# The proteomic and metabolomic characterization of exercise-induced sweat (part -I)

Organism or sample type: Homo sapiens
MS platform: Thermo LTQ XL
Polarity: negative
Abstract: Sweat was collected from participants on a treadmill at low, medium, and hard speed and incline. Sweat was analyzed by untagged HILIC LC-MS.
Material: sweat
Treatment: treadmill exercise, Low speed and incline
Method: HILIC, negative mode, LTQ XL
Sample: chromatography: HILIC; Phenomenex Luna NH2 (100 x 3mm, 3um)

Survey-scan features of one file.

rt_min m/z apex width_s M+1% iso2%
14.87 128.960 4.0e4 5 - -
14.87 166.015 3.6e4 1 - -
14.88 247.041 3.4e4 4 - -
14.91 144.992 3.0e4 2 - -
14.92 121.031 2.6e4 1 - -
14.92 166.015 3.1e4 1 - -
14.93 135.030 2.8e4 1 - -
14.96 115.040 2.7e4 3 - -
14.97 128.960 3.0e4 1 - -
15.00 193.054 2.9e4 5 - -
15.01 247.042 2.6e4 2 - -
15.02 128.960 3.2e4 2 - -
15.03 166.015 2.7e4 2 - -
15.03 186.809 2.6e4 2 - -
15.06 247.043 3.4e4 2 - -
15.08 186.817 3.1e4 1 - -
15.09 166.015 2.8e4 3 - -
15.10 128.960 2.8e4 3 - -
15.12 115.041 2.2e4 2 - -
15.13 247.041 3.2e4 3 - -
15.17 186.807 2.4e4 1 - -
15.18 128.960 3.3e4 2 - -
15.21 186.815 2.7e4 2 - -
15.21 128.960 3.9e4 3 - -
15.22 193.054 3.4e4 2 - -
15.22 144.993 3.0e4 3 - -
15.24 166.015 3.2e4 8 - -
15.26 186.812 3.2e4 3 - -
15.27 121.030 2.8e4 3 - -
15.30 186.799 2.5e4 1 - -
15.30 247.041 2.8e4 3 - -
15.32 186.803 2.7e4 2 - -
15.32 186.808 2.6e4 2 - -
15.37 121.030 3.5e4 4 - -
15.40 115.040 2.3e4 2 - -
15.41 247.041 2.8e4 4 - -
15.42 186.790 3.2e4 2 - -
15.43 193.054 3.4e4 2 - -
15.43 166.015 3.3e4 5 - -
15.44 128.960 4.0e4 2 - -
15.51 128.960 3.9e4 6 - -
15.53 121.030 3.1e4 3 - -
15.55 166.015 3.6e4 6 - -
15.59 247.042 3.5e4 6 - -
15.63 128.960 4.0e4 8 - -
15.63 121.030 3.4e4 3 - -
15.69 166.015 3.2e4 2 - -
15.70 186.807 3.6e4 8 - -
15.71 129.056 5.9e4 23 - -
15.74 166.016 2.7e4 3 - -
15.75 121.030 3.6e4 14 - -
15.79 166.015 3.0e4 2 - -
15.82 115.041 2.0e4 2 - -
15.92 193.054 2.9e4 3 - -
15.95 193.055 2.9e4 1 - -
16.03 128.960 3.9e4 15 - -
16.05 247.041 3.1e4 1 - -
16.07 121.030 2.9e4 3 - -
16.09 166.015 3.9e4 3 - -
16.12 121.030 3.3e4 1 - -
16.15 193.053 3.2e4 4 - -
16.18 128.960 2.8e4 3 - -
16.19 166.015 4.6e4 5 - -
16.19 193.054 2.7e4 4 - -
16.19 186.807 3.3e4 7 - -
16.24 121.030 2.3e4 3 - -
16.25 186.816 2.8e4 2 - -
16.27 193.054 3.3e4 2 - -
16.28 247.042 2.9e4 3 - -
16.29 121.030 3.0e4 6 - -
16.32 186.812 3.0e4 1 - -
16.34 186.790 3.4e4 2 - -
16.35 257.071 5.9e4 4 - -
16.41 166.015 3.0e4 7 - -
16.42 128.960 4.1e4 20 - -
16.51 186.808 3.0e4 2 - -
16.53 166.015 3.5e4 6 - -
16.55 186.799 3.6e4 2 - -
16.60 247.042 2.7e4 2 - -
16.61 128.960 3.4e4 6 - -
16.62 186.808 2.7e4 2 - -
16.64 121.030 3.2e4 3 - -
16.70 128.960 4.7e4 6 - -
16.70 121.030 3.1e4 1 - -
16.74 193.054 2.7e4 1 - -
16.78 186.802 2.9e4 3 - -
16.80 186.805 3.3e4 1 - -
16.82 166.015 3.1e4 4 - -
16.88 121.030 2.4e4 3 - -
16.88 186.803 2.6e4 1 - -
16.95 106.042 2.2e5 10 - -
16.97 186.800 3.4e4 2 - -
17.02 166.015 3.6e4 3 - -
17.04 186.812 3.3e4 2 - -
17.06 121.030 2.6e4 1 - -
17.08 137.010 3.1e4 1 - -
17.13 193.054 2.0e4 1 - -
17.13 121.030 3.5e4 4 - -
17.15 186.808 3.2e4 1 - -
17.15 166.015 2.6e4 6 - -
17.18 137.010 2.0e4 1 - -
17.19 100.961 4.3e4 12 - -
17.26 121.031 3.1e4 2 - -
17.26 166.015 4.0e4 5 - -
17.28 128.960 4.7e4 19 - -
17.34 121.030 2.3e4 2 - -
17.37 186.795 2.6e4 1 - -
17.38 193.055 3.0e4 1 - -
17.38 247.041 2.3e4 2 - -
17.41 166.015 3.7e4 3 - -
17.43 121.030 2.8e4 2 - -
17.46 100.961 5.1e4 20 - -
17.46 186.797 2.4e4 1 - -
17.47 166.015 2.4e4 2 - -
17.48 186.802 2.6e4 2 - -
17.52 121.030 2.9e4 2 - -
17.52 137.010 2.6e4 2 - -
17.63 166.016 3.0e4 3 - -
17.73 166.016 2.7e4 1 - -
17.74 128.960 4.1e4 10 - -
17.80 121.030 2.5e4 3 - -
17.83 137.010 2.6e4 2 - -
17.85 186.798 2.7e4 2 - -
17.86 121.030 2.3e4 2 - -
17.86 193.054 2.6e4 2 - -
17.94 166.015 3.2e4 6 - -
18.02 193.054 2.8e4 2 - -
18.02 186.808 2.7e4 1 - -
18.05 186.811 2.7e4 1 - -
18.07 137.009 2.2e4 3 - -
18.12 100.962 4.2e4 12 - -
18.16 100.961 4.1e4 8 - -
18.19 137.010 2.5e4 2 - -
18.24 186.814 2.7e4 1 - -
18.29 129.056 4.3e4 58 - -
18.31 193.054 2.8e4 3 - -
18.37 186.811 3.7e4 4 - -
18.39 137.009 3.1e4 2 - -
18.42 193.054 3.2e4 4 - -
18.42 186.779 2.2e4 2 - -
18.50 137.010 3.3e4 1 - -
18.52 193.054 3.2e4 8 - -
18.61 137.009 2.5e4 2 - -
18.65 186.806 3.0e4 3 - -
18.65 115.041 2.0e4 1 - -
18.68 121.030 2.6e4 1 - -
18.70 100.961 3.9e4 31 - -
18.70 193.054 3.0e4 9 - -
18.81 186.795 3.0e4 2 - -
18.83 137.010 1.9e4 2 - -
18.85 193.054 2.8e4 3 - -
18.86 166.015 2.4e4 4 - -
18.90 193.054 3.0e4 13 - -
18.95 100.961 3.7e4 5 - -
18.95 129.056 3.5e4 6 - -
19.11 129.056 3.4e4 7 - -
19.13 121.030 2.3e4 2 - -
19.13 186.783 2.0e4 2 - -
19.29 100.961 4.0e4 32 - -
19.29 129.056 4.7e4 14 - -
19.34 193.055 3.0e4 2 - -
19.35 121.030 2.3e4 1 - -
19.38 186.811 2.7e4 4 - -
19.39 193.054 2.8e4 4 - -
19.44 137.010 2.2e4 2 - -
19.47 186.808 2.9e4 2 - -
19.49 257.070 6.8e4 19 - -
19.49 128.960 4.1e4 11 - -
19.53 193.055 3.2e4 1 - -
19.55 186.813 2.8e4 3 - -
19.62 100.962 3.7e4 7 - -
19.62 193.053 2.5e4 2 - -
19.69 137.010 1.9e4 2 - -
19.73 193.054 2.8e4 1 - -
19.73 121.030 2.4e4 1 - -
19.73 186.823 2.2e4 1 - -
19.74 186.802 3.3e4 1 - -
19.83 129.056 3.7e4 21 - -
19.85 186.803 3.1e4 2 - -
19.85 193.055 3.1e4 9 - -
19.88 121.029 2.3e4 2 - -
19.91 193.054 3.2e4 10 - -
20.01 166.014 2.0e4 2 - -
20.09 193.055 2.7e4 4 - -
20.26 129.056 3.4e4 22 - -
20.27 193.054 2.9e4 8 - -
20.29 121.030 1.7e4 2 - -
20.30 186.805 3.3e4 2 - -
20.41 137.010 2.5e4 2 - -
20.54 186.795 2.6e4 2 - -
20.62 129.056 3.0e4 9 - -
20.63 121.031 1.8e4 2 - -
20.64 186.805 2.3e4 2 - -
20.64 186.796 3.2e4 3 - -
20.68 121.030 2.0e4 2 - -
20.72 193.054 3.2e4 24 - -
20.75 186.801 2.3e4 2 - -
20.80 129.056 3.5e4 9 - -
20.85 186.807 2.9e4 2 - -
20.88 129.056 3.4e4 9 - -
